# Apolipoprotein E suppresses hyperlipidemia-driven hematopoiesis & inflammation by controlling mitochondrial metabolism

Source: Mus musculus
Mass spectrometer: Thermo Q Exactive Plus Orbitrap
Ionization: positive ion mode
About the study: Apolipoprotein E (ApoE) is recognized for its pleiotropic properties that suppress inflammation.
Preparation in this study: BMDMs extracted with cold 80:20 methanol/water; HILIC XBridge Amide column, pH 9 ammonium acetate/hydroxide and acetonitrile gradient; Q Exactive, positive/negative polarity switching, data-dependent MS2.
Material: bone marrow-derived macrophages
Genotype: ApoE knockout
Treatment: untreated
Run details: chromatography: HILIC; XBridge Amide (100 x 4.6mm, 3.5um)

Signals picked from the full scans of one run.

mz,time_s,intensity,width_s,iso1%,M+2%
167.9716,527,1.1e5,13,-,-
544.8838,527,9.6e4,15,-,-
279.8608,527,7.7e4,13,-,-
451.9624,529,8.8e5,15,11,25
275.8659,529,7.8e5,20,-,-
527.8741,529,7.4e5,10,-,-
489.9183,529,7.4e5,13,-,-
136.9343,529,7.3e5,8,-,-
287.9643,529,6.6e5,12,-,-
381.9131,529,5.4e5,17,-,-
277.8633,529,4.5e5,18,-,-
328.9450,529,4.5e5,13,-,-
385.9408,529,4.4e5,10,-,-
201.9236,529,3.9e5,15,-,-
529.8712,529,3.6e5,12,-,-
127.0189,529,3.4e5,17,-,-
352.9575,529,3.3e5,8,-,-
253.0322,529,3.2e5,15,-,-
279.8937,529,3.2e5,8,-,-
108.0113,529,3.1e5,18,-,-
136.9320,529,2.8e5,12,-,-
205.9275,529,2.6e5,13,-,-
202.9325,529,2.5e5,15,-,-
491.9159,529,2.5e5,13,-,-
690.8432,529,2.5e5,10,-,-
205.9510,529,2.4e5,10,-,-
438.8362,529,2.2e5,15,-,-
576.9763,529,2.1e5,13,-,-
533.9001,529,2.1e5,7,-,-
446.9067,529,1.9e5,15,-,-
652.8876,529,1.9e5,12,-,-
368.8983,529,1.9e5,12,-,-
288.9920,529,1.8e5,13,-,-
245.1146,529,1.7e5,25,-,-
209.9575,529,1.7e5,8,-,-
450.9346,529,1.6e5,10,-,-
442.8639,529,1.5e5,10,-,-
440.8334,529,1.5e5,13,-,-
136.8823,529,1.5e5,13,-,-
168.9487,529,1.5e5,18,-,-
281.8912,529,1.3e5,8,-,-
182.0481,529,1.3e5,10,-,-
548.9112,529,1.3e5,10,-,-
185.0588,529,1.2e5,25,-,-
723.8258,529,1.1e5,8,-,-
692.8397,529,1.0e5,8,-,-
312.9015,529,1.0e5,17,-,-
654.8842,529,8.5e4,8,-,-
616.9278,529,8.5e4,8,-,-
372.9594,531,8.6e5,8,-,-
499.8920,531,7.4e5,10,-,-
136.9444,531,7.1e5,12,-,-
531.9021,531,5.9e5,8,-,-
560.8571,531,5.8e5,12,-,-
79.9917,531,4.8e5,22,-,-
564.8853,531,4.2e5,10,-,-
335.0036,531,4.1e5,8,-,-
468.9064,531,3.3e5,10,-,-
136.9472,531,3.3e5,15,-,-
121.0163,531,3.2e5,17,-,-
470.9364,531,3.1e5,7,-,-
597.8683,531,3.1e5,8,-,-
208.0134,531,3.0e5,18,-,-
562.8547,531,2.9e5,12,-,-
163.9848,531,2.7e5,13,-,-
658.8340,531,2.6e5,12,-,-
501.8903,531,2.6e5,8,-,-
416.8947,531,2.4e5,15,-,-
662.8617,531,2.2e5,10,-,-
136.9487,531,2.0e5,17,-,-
377.8704,531,1.8e5,10,-,-
566.8825,531,1.8e5,10,-,-
568.9125,531,1.8e5,7,-,-
614.9317,531,1.7e5,12,-,-
374.9574,531,1.5e5,7,-,-
664.8596,531,1.5e5,8,-,-
165.9667,531,1.5e5,18,-,-
483.9176,531,1.5e5,8,-,-
136.9295,531,1.5e5,13,-,-
163.9834,531,1.4e5,12,-,-
727.8537,531,1.4e5,7,-,-
98.0002,531,1.4e5,20,-,-
243.9172,531,1.3e5,15,-,-
152.9349,531,1.2e5,18,-,-
660.8312,531,1.2e5,10,-,-
599.8660,531,1.2e5,7,-,-
631.8743,531,1.1e5,7,-,-
307.9342,531,1.1e5,7,-,-
164.9350,531,1.0e5,15,-,-
139.9145,531,9.4e4,15,-,-
77.0709,531,7.5e4,19,-,-
536.8127,531,7.5e4,12,-,-
79.9813,531,6.6e4,13,-,-
196.9612,532,7.8e5,15,-,-
756.8081,532,2.3e5,10,-,-
164.9771,532,2.2e5,17,-,-
629.8780,532,1.9e5,10,-,-
122.9244,532,1.9e5,13,-,-
198.9594,532,1.7e5,13,-,-
693.8149,532,1.5e5,10,-,-
126.0310,532,1.3e5,15,-,-
434.8664,532,1.2e5,7,-,-
354.9516,532,9.4e4,13,-,-
62.0602,532,7.9e4,23,-,-
299.8925,532,7.8e4,8,-,-
79.9979,532,7.2e4,8,-,-
80.0159,532,7.1e4,15,-,-
528.8479,534,8.6e5,12,15,61
140.9362,534,7.2e5,17,-,-
136.9349,534,7.1e5,8,-,-
238.9132,534,6.9e5,13,-,-
310.8468,534,5.8e5,13,-,-
210.8724,534,5.5e5,17,-,-
593.8406,534,5.3e5,13,-,-
336.8896,534,4.5e5,13,-,-
626.8234,534,4.2e5,10,-,-
289.9590,534,3.8e5,13,-,-
79.9922,534,3.5e5,12,-,-
373.8427,534,3.0e5,15,-,-
212.8699,534,3.0e5,15,-,-
595.8392,534,2.9e5,12,-,-
691.8162,534,2.9e5,10,-,-
479.8903,534,2.3e5,17,-,-
79.9877,534,2.3e5,12,-,-
375.8399,534,2.1e5,17,-,-
387.9364,534,1.9e5,12,-,-
136.9504,534,1.7e5,13,-,-
577.8666,534,1.7e5,12,-,-
80.9867,534,1.6e5,22,-,-
201.9209,534,1.5e5,13,-,-
471.8198,534,1.3e5,15,-,-
264.9277,534,1.3e5,13,-,-
220.9014,534,1.1e5,13,-,-
499.8597,534,9.7e4,8,-,-
291.9571,534,9.1e4,7,-,-
257.8997,534,9.0e4,10,-,-
386.0244,534,8.6e4,8,-,-
318.8780,534,8.3e4,10,-,-
308.8493,536,9.0e5,13,-,-
414.8966,536,8.3e5,13,-,-
234.9045,536,3.1e5,12,-,-
319.0186,536,3.0e5,12,-,-
116.8907,536,2.8e5,20,-,-
512.8737,536,2.7e5,13,-,-
406.8261,536,2.2e5,13,-,-
628.8218,536,1.8e5,10,-,-
408.8237,536,1.6e5,8,-,-
136.9221,536,1.5e5,15,-,-
383.9106,536,1.4e5,15,-,-
312.8447,536,1.3e5,12,-,-
490.8824,536,1.3e5,15,-,-
514.8712,536,1.2e5,10,-,-
473.8173,536,1.1e5,12,-,-
77.9263,536,1.1e5,13,-,-
195.1228,536,7.9e4,18,-,-
294.9290,537,7.0e5,22,-,-
278.9514,537,4.2e5,22,-,-
392.9058,537,3.8e5,18,-,-
176.8752,537,3.0e5,15,-,-
376.9289,537,2.7e5,22,-,-
94.9296,537,2.1e5,13,-,-
398.9226,537,1.5e5,17,-,-
282.9797,537,1.5e5,20,-,-
280.9493,537,1.3e5,22,-,-
504.8030,537,1.1e5,10,-,-
394.9035,537,1.1e5,17,-,-
294.8728,537,9.9e4,8,-,-
378.9259,537,8.6e4,17,-,-
221.0421,537,8.3e4,8,-,-
129.1022,537,7.3e4,12,-,-
132.0967,537,6.1e4,9,-,-
118.0818,537,5.2e4,9,-,-
313.1060,539,3.1e5,9,-,-
70.0652,539,2.5e5,27,-,-
196.9522,539,2.3e5,29,-,-
292.8754,539,2.2e5,10,-,-
79.9928,539,2.1e5,17,-,-
351.0617,539,1.8e5,7,-,-
284.9921,539,1.6e5,7,-,-
176.0083,539,1.5e5,22,-,-
296.9271,539,1.3e5,25,-,-
281.0895,541,6.8e5,10,-,-
279.1103,541,5.2e5,10,-,-
242.0899,541,4.0e5,9,-,-
210.0526,541,2.3e5,9,-,-
277.1044,541,7.7e4,9,-,-
233.0784,541,7.7e4,10,-,-
265.1113,542,8.7e5,10,10,-
146.1650,542,4.0e5,7,-,-
241.1544,542,3.0e5,10,-,-
312.1107,542,3.0e5,9,-,-
139.0977,542,3.0e5,5,-,-
204.1341,542,2.4e5,9,-,-
219.0263,542,1.9e5,7,-,-
247.1661,542,1.5e5,7,-,-
194.1175,542,1.2e5,9,-,-
229.1545,542,9.6e4,7,-,-
184.0453,542,8.8e4,10,-,-
279.0388,542,8.8e4,12,-,-
144.0478,542,6.0e4,9,-,-
